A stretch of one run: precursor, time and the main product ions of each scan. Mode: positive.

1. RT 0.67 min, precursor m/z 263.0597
95.996/17%
105.002/33%
114.007/100%
126.006/37%
128.023/22%
128.987/17%
140.004/77%
154.019/46%
168.016/32%
172.975/31%
177.008/20%
182.034/34%
190.985/32%
208.995/38%

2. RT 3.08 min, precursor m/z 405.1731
123.042/14%
139.037/16%
147.042/7%
151.038/29%
163.039/5%
175.035/5%
205.048/4%
207.064/16%
230.141/6%
251.055/8%
273.130/5%
307.105/6%
323.195/4%
405.174/100%

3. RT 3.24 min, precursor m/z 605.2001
133.064/9%
139.038/5%
161.059/100%
162.063/7%
193.084/70%
194.087/8%
234.040/6%
251.068/37%
291.038/7%
437.143/5%
557.197/6%

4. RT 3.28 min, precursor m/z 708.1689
130.049/32%
139.038/16%
251.054/63%
312.048/16%
329.081/100%
330.083/19%
383.090/22%
458.124/36%
476.100/19%
579.130/45%
580.132/17%
633.143/60%
634.138/35%
708.165/40%

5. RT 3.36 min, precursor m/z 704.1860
153.017/64%
195.010/15%
221.028/9%
249.020/9%
267.032/11%
284.058/36%
321.042/18%
347.057/31%
348.064/9%
375.053/15%
393.063/12%
410.090/100%
411.094/20%
412.088/9%

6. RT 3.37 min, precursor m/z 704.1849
153.017/74%
154.022/11%
179.018/12%
195.010/17%
197.026/14%
249.022/19%
267.031/15%
284.060/41%
321.041/28%
347.056/41%
393.064/10%
410.088/100%
411.093/29%
644.007/13%

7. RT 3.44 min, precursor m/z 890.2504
153.018/12%
323.070/12%
324.055/17%
341.082/9%
347.060/14%
375.053/11%
467.112/62%
468.110/16%
521.121/31%
522.130/11%
596.154/100%
597.157/34%
598.152/10%
758.207/8%

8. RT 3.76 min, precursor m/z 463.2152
223.057/2%
303.048/13%
304.051/2%
331.175/4%
463.215/100%

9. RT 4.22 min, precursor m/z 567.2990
89.061/7%
133.085/5%
305.156/3%
317.065/4%
349.183/8%
542.275/4%
564.292/38%
564.789/17%
565.293/11%
567.299/100%

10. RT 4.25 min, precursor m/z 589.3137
89.058/5%
133.083/6%
230.142/4%
261.129/4%
558.014/5%
586.302/26%
586.805/18%
587.305/4%
589.310/100%

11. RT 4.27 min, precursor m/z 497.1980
177.056/11%
205.046/6%
234.112/6%
334.140/5%
335.144/32%
497.198/100%

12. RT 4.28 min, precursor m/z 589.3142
393.207/6%
437.235/4%
586.300/26%
586.806/16%
587.302/11%
587.809/4%
589.314/100%

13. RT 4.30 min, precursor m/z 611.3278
87.044/2%
89.060/2%
133.083/6%
177.113/3%
195.088/3%
305.158/2%
349.188/4%
393.205/2%
437.236/2%
608.316/28%
608.821/13%
609.313/8%
609.813/3%
611.325/100%

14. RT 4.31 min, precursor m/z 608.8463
89.061/86%
133.084/90%
349.186/66%
393.214/64%
437.236/100%

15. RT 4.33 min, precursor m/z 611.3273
89.060/6%
133.085/20%
437.237/5%
608.319/20%
608.819/10%
609.311/7%
611.325/100%

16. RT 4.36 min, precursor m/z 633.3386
89.060/5%
133.084/10%
177.113/6%
437.231/4%
630.331/19%
630.826/16%
631.328/6%
633.338/100%

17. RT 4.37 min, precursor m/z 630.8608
89.060/28%
133.084/100%
177.113/63%
217.102/30%
283.175/31%
333.060/28%
393.200/28%
481.257/33%

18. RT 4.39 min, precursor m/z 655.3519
89.060/3%
133.083/5%
219.015/2%
261.133/3%
305.157/2%
349.180/2%
350.184/2%
437.230/3%
481.261/3%
573.755/2%
652.345/21%
652.847/15%
653.346/8%
655.350/100%

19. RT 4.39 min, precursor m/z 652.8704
89.060/49%
133.086/100%
393.209/46%
527.309/32%
573.257/53%

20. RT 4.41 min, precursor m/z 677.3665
87.045/2%
133.085/4%
155.072/2%
437.238/3%
481.270/2%
674.357/23%
674.853/11%
675.362/6%
675.848/2%
677.364/100%

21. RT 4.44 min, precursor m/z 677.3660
89.058/13%
133.085/18%
331.173/6%
437.237/5%
481.262/5%
674.355/17%
674.860/17%
675.359/5%
677.362/100%

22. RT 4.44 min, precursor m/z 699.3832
89.060/7%
133.084/5%
177.111/4%
349.183/3%
696.370/14%
696.871/13%
697.368/6%
699.377/100%

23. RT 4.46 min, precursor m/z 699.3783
89.061/5%
133.085/7%
696.367/18%
696.872/12%
697.376/5%
699.378/100%

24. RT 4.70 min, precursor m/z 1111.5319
163.059/5%
307.101/4%
435.329/6%
436.320/4%
453.340/6%
491.140/8%
1111.529/100%

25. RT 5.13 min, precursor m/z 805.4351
435.330/1%
644.017/1%
805.435/100%

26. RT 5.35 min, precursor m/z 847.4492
454.334/3%
847.444/100%

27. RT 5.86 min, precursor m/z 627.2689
97.027/5%
139.038/10%
157.051/5%
363.059/11%
405.069/6%
435.325/5%
436.321/6%
542.009/13%
560.023/8%
624.034/100%
625.038/14%

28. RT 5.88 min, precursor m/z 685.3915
622.038/6%
667.383/5%
685.393/100%

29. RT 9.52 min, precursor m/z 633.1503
223.063/9%
224.065/6%
225.061/12%
285.007/6%
287.007/6%
299.061/7%
300.063/9%
301.060/9%
355.068/15%
356.067/5%
357.069/17%
359.070/6%
373.098/7%
633.150/100%

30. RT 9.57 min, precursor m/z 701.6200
184.073/42%
355.300/9%
384.326/100%
385.329/27%
401.352/43%
402.356/11%
665.599/25%
666.602/13%

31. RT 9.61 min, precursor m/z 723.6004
146.981/7%
542.491/17%
543.476/4%
666.486/22%
667.484/7%
723.602/100%

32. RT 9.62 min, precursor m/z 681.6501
100.112/10%
364.356/19%
365.357/5%
381.384/100%
382.387/29%
645.630/83%
646.633/41%
647.636/10%
663.641/8%
664.643/5%

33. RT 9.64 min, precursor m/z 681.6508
100.113/9%
364.359/24%
365.361/5%
381.384/100%
382.386/30%
645.630/70%
646.631/34%
647.639/6%
663.640/7%

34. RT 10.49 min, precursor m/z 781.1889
184.072/46%
225.041/7%
299.062/10%
300.064/7%
301.057/7%
355.070/20%
356.069/9%
357.068/12%
358.067/5%
359.028/8%
360.026/10%
361.025/9%
371.098/5%
781.188/100%

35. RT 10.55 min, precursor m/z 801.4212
355.282/6%
383.315/5%
523.463/5%
620.633/5%
633.506/100%
634.512/47%
635.516/12%
659.525/7%

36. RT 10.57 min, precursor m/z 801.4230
195.087/7%
355.285/6%
523.472/6%
633.506/100%
634.509/40%
635.514/15%
659.521/6%

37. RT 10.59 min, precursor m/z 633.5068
211.209/4%
355.285/16%
356.287/6%
365.105/4%
377.266/6%
383.316/4%
384.315/3%
405.292/5%
523.473/12%
524.472/3%
545.454/6%
546.459/2%
633.506/100%

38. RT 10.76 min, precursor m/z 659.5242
355.281/11%
356.286/2%
377.268/3%
381.297/2%
383.315/2%
405.305/2%
409.331/8%
431.316/3%
495.261/2%
549.489/9%
550.492/5%
571.474/3%
572.474/2%
659.523/100%

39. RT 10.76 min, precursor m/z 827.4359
195.085/6%
549.490/5%
659.522/100%
660.524/41%
661.532/10%

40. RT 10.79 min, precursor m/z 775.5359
497.313/6%
498.308/2%
519.288/6%
520.299/3%
659.523/2%
775.534/100%

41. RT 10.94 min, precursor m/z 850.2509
223.063/31%
281.049/15%
285.007/13%
297.084/14%
299.060/42%
355.070/100%
356.071/37%
357.066/18%
359.027/29%
360.029/15%
371.102/46%
429.089/21%
685.538/91%
686.540/33%

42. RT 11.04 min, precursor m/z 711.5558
407.317/7%
409.326/6%
429.282/5%
431.312/4%
601.521/4%
623.508/3%
707.596/4%
708.610/36%
709.611/10%
711.555/100%

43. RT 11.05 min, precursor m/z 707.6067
190.897/1%
203.051/1%
407.316/3%
408.319/1%
409.331/3%
410.350/1%
431.313/2%
573.485/1%
601.520/4%
623.501/1%
705.509/1%
705.587/1%
707.607/100%

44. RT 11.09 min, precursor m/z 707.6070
407.316/1%
409.336/2%
429.294/1%
431.313/1%
601.525/2%
705.464/1%
705.594/8%
707.608/100%

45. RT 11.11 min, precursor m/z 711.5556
203.050/5%
365.103/5%
407.309/9%
409.328/6%
429.295/6%
431.312/6%
601.526/5%
623.502/6%
707.598/5%
708.610/35%
709.607/12%
711.554/100%

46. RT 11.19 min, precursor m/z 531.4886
203.054/6%
318.790/3%
336.803/10%
363.180/4%
365.104/24%
426.801/4%
531.484/100%

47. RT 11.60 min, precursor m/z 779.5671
265.243/2%
339.291/1%
497.309/6%
523.325/11%
524.326/5%
647.525/2%
777.575/1%
779.565/100%

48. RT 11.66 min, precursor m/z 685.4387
685.438/100%
685.577/5%

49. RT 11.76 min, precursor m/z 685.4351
685.435/100%

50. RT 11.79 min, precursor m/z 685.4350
685.435/100%

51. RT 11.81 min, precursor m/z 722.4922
495.266/9%
551.329/10%
552.330/4%
607.390/11%
608.392/4%
663.450/7%
685.435/100%
686.437/25%

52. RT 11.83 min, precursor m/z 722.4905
495.263/8%
551.326/9%
552.326/4%
607.392/13%
608.393/4%
663.453/7%
685.435/100%
686.441/24%

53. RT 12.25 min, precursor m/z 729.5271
383.313/4%
405.296/6%
433.330/4%
523.473/9%
545.447/9%
551.501/4%
661.537/100%
662.539/47%
663.544/7%
685.436/91%
686.435/46%
687.439/17%

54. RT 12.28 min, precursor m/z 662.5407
99.077/8%
211.207/7%
311.293/9%
383.317/24%
384.315/9%
405.296/15%
411.343/18%
412.353/6%
433.328/9%
523.472/15%
524.471/10%
545.451/9%
662.539/100%

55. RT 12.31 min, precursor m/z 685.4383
383.312/7%
405.296/5%
459.346/4%
549.489/4%
685.436/100%

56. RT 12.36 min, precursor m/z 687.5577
383.313/4%
405.294/5%
437.365/8%
459.341/4%
549.487/5%
685.437/100%
687.553/77%

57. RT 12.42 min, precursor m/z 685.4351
383.316/3%
409.332/3%
577.531/3%
599.500/3%
685.437/100%

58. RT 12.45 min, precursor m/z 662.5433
239.235/8%
311.292/11%
377.262/7%
383.316/42%
384.317/12%
405.295/42%
411.342/6%
551.503/26%
552.504/5%
573.483/14%
574.486/6%
662.541/100%

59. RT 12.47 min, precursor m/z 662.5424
239.238/7%
311.294/18%
383.314/34%
384.316/9%
405.294/25%
406.298/7%
411.341/6%
551.500/20%
552.503/6%
573.486/14%
662.541/100%

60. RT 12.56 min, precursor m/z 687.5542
265.255/3%
383.318/11%
405.300/6%
409.334/10%
410.329/3%
431.311/4%
432.315/3%
577.522/9%
578.529/3%
599.501/6%
685.435/37%
685.563/3%
687.554/100%

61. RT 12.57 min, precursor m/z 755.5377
383.319/4%
577.520/5%
599.502/7%
687.554/100%
688.557/47%
689.559/13%

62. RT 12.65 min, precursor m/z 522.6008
298.348/5%
522.597/100%

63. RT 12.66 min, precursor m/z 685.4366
383.317/8%
405.302/4%
409.329/12%
577.516/5%
599.500/4%
683.416/4%
683.464/4%
685.435/100%

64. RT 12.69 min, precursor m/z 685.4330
383.188/3%
383.317/4%
409.332/3%
577.522/3%
599.499/5%
683.440/5%
685.435/100%

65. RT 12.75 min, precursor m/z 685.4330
383.318/3%
577.520/4%
685.434/100%

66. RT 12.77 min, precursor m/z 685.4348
617.521/4%
685.437/100%

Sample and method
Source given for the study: food metagenome
MS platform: maXis
Method: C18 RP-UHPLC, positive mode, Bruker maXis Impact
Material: citrus 2-pressed juice
Beverage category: plant
Extract: ethanol extraction
Title: GFOP beverage
